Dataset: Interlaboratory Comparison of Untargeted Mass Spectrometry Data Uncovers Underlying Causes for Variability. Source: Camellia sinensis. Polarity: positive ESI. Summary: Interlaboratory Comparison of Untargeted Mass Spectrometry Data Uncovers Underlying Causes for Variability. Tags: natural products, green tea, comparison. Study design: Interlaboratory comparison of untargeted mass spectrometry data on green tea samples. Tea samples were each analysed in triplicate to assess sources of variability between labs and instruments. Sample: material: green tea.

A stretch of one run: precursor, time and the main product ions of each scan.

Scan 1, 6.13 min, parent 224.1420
++++ over 70%	165.056
+++ 30 to 70%	93.070 121.065
++ 10 to 30%	101.950 166.059
+ up to 10%	58.065 79.055 100.114 119.049 122.068

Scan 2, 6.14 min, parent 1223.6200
++++ over 70%	423.344 431.104 439.349
+++ 30 to 70%	199.149 327.226 339.093 422.355 625.148 832.321 1177.902

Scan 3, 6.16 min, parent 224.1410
++++ over 70%	165.055
+++ 30 to 70%	93.070
++ 10 to 30%	101.951 121.065
+ up to 10%	79.055 94.076 100.114 119.049 166.058 182.961

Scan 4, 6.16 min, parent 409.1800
++++ over 70%	253.189 288.035
+++ 30 to 70%	147.114 147.127 157.069 187.146 313.160 317.045 367.075 368.391

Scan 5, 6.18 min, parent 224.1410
++++ over 70%	165.056
+++ 30 to 70%	93.070
++ 10 to 30%	79.054 101.950 121.065 166.060
+ up to 10%	58.064 100.112 119.051 182.964

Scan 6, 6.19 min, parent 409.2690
++++ over 70%	122.067 252.094 259.172 349.128 377.368 393.221
+++ 30 to 70%	141.093 167.106 269.141 321.171

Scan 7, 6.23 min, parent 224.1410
++++ over 70%	165.055
+++ 30 to 70%	93.070 121.066
++ 10 to 30%	101.950 166.061
+ up to 10%	58.064 60.081 79.055 94.069 182.965

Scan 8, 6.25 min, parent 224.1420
++++ over 70%	165.055
++ 10 to 30%	79.053 93.070 101.951 121.066 166.059
+ up to 10%	60.080 77.039 100.114 137.964

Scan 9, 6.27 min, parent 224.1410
++++ over 70%	165.055
+++ 30 to 70%	93.070
++ 10 to 30%	79.055 101.950 121.066 166.059
+ up to 10%	91.056 99.970 100.112 119.050

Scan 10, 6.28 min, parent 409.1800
++++ over 70%	288.031
+++ 30 to 70%	95.055 117.916 171.076 188.160 266.233 301.145 334.071
++ 10 to 30%	171.122 309.058

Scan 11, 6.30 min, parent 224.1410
++++ over 70%	165.055
+++ 30 to 70%	93.070
++ 10 to 30%	79.054 101.950 121.065
+ up to 10%	58.067 94.072 100.113 119.050 166.058

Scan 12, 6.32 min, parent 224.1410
++++ over 70%	165.055
+++ 30 to 70%	93.070
++ 10 to 30%	101.950 121.065
+ up to 10%	58.067 79.055 100.112 119.049 166.062

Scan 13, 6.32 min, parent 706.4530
++++ over 70%	184.074 688.418
+++ 30 to 70%	689.420
+ up to 10%	688.361 690.398 690.429

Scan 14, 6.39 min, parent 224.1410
++++ over 70%	165.055
+++ 30 to 70%	93.070 121.065
++ 10 to 30%	101.950 166.058
+ up to 10%	58.066 79.054 119.050 122.068 141.936

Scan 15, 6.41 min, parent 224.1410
++++ over 70%	165.055
+++ 30 to 70%	93.070 121.066
++ 10 to 30%	101.950 166.061
+ up to 10%	79.055 91.055 100.110 119.053 137.962

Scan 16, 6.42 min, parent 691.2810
++++ over 70%	184.072
+++ 30 to 70%	676.422
++ 10 to 30%	283.150 409.172 531.359 533.378 676.382 677.402
+ up to 10%	185.080 529.335

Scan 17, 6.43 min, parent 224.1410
++++ over 70%	165.056
++ 10 to 30%	93.069 101.950 121.065
+ up to 10%	79.053 99.970 100.111 119.049 166.058

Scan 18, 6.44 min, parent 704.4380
++++ over 70%	184.074
+ up to 10%	185.076 688.416

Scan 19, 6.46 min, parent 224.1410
++++ over 70%	165.055
+++ 30 to 70%	93.071 121.065
++ 10 to 30%	101.951 166.059
+ up to 10%	79.055 100.111 119.047 137.964 138.969

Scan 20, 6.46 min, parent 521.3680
++++ over 70%	245.139 259.205
+++ 30 to 70%	171.104 184.076 227.127 333.248 503.340
++ 10 to 30%	161.130 241.197 277.220

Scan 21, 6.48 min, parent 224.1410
++++ over 70%	165.055
+++ 30 to 70%	93.069 121.065
++ 10 to 30%	101.950
+ up to 10%	79.054 100.112 166.059

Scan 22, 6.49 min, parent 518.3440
++++ over 70%	184.074
++ 10 to 30%	245.138 259.206 333.240
+ up to 10%	171.102 185.078 227.126 241.193 500.314 503.338

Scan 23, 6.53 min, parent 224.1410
++++ over 70%	165.056
+++ 30 to 70%	93.070
++ 10 to 30%	101.950 121.065 166.058
+ up to 10%	58.065 79.055 100.114 137.965 182.960

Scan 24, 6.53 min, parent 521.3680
++++ over 70%	245.138 479.314
+++ 30 to 70%	171.104 259.206 333.242 480.320
++ 10 to 30%	227.129 241.197 246.141 503.337

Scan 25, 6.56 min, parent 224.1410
++++ over 70%	165.055
+++ 30 to 70%	93.071 121.065
++ 10 to 30%	101.951 166.060
+ up to 10%	58.066 79.053 94.075 100.114 119.051

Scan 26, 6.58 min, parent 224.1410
++++ over 70%	165.056
+++ 30 to 70%	93.070
++ 10 to 30%	101.950 121.066
+ up to 10%	58.065 79.054 94.074 100.111 119.048 166.057

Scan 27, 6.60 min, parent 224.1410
++++ over 70%	165.055
+++ 30 to 70%	93.070 121.065
++ 10 to 30%	101.951
+ up to 10%	79.055 91.053 119.049 142.976 166.058

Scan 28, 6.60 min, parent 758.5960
++++ over 70%	184.074

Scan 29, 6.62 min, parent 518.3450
++++ over 70%	184.074
+++ 30 to 70%	104.108
++ 10 to 30%	500.313
+ up to 10%	105.110 185.077 258.108 501.318

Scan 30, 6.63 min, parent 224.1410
++++ over 70%	165.055
+++ 30 to 70%	93.070 121.065
++ 10 to 30%	101.950 166.059
+ up to 10%	58.063 79.054 100.110 182.959
